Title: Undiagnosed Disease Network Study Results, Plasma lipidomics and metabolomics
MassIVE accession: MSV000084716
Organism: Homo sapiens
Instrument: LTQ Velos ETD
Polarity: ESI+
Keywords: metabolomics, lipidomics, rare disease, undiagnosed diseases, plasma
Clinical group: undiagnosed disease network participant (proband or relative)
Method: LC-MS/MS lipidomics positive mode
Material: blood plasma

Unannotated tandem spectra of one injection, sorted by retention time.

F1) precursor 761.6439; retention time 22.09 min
184.0733  100,
185.0567  31,
186.0283  9,
743.6390  22

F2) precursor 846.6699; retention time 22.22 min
184.1237  4,
661.8031  18,
787.5978  46,
788.7361  100,
816.7831  7

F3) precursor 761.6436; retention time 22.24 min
184.0278  100,
185.0496  28,
186.0543  10,
743.6671  16

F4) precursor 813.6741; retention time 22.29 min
184.0643  100,
185.0562  25,
186.0545  5,
794.8210  10,
795.7864  18

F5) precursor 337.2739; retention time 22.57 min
81.0794  3,
107.1088  2,
109.0840  3,
119.0898  1,
121.0750  3,
123.1134  3,
133.1287  1,
135.1010  3,
137.0978  1,
147.1140  2,
149.1093  3,
151.1619  1,
161.1475  3,
163.1746  3,
175.1532  2,
177.1587  2,
179.2122  1,
181.1992  1,
189.1077  1,
193.1182  1,
203.1068  1,
245.2263  12,
263.2631  14,
279.2696  1,
301.2351  1,
307.2247  1,
319.3218  7,
337.2774  100

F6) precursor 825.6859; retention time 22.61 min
184.0425  100,
765.6677  6,
766.7177  10,
795.7612  4,
807.7441  24

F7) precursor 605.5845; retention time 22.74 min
299.2663  52,
345.4032  3,
346.3702  45,
570.5631  55,
587.6782  7,
588.5854  100

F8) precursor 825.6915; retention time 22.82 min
184.0271  100,
765.6049  6,
766.5928  17,
807.7074  20

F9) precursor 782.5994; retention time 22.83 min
184.0502  7,
389.3076  21,
390.3118  36,
391.3323  19,
392.3253  74,
393.3012  100,
394.2541  43,
641.5843  9,
722.6104  8,
723.5612  10,
763.6270  11,
764.6129  30,
782.6096  7

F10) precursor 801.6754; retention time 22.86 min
184.0822  100,
185.0392  16,
782.7543  18,
783.7540  10

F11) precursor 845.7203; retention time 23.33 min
184.1572  24,
516.9111  7,
517.8375  8,
530.0651  12,
531.0988  28,
604.6508  6,
606.1152  5,
607.4687  8,
613.6637  7,
630.6805  34,
631.8287  24,
656.8242  6,
662.7075  5,
676.2336  6,
683.7905  6,
745.0766  6,
785.8140  7,
786.7390  11,
787.7568  7,
807.0145  7,
809.8729  9,
815.5023  15,
816.5123  81,
817.3453  8,
827.8365  36,
836.5554  100,
837.2598  59,
837.8658  19

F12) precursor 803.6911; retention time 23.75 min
184.1039  100,
184.9753  16,
186.0113  3,
784.7510  19,
785.7341  9
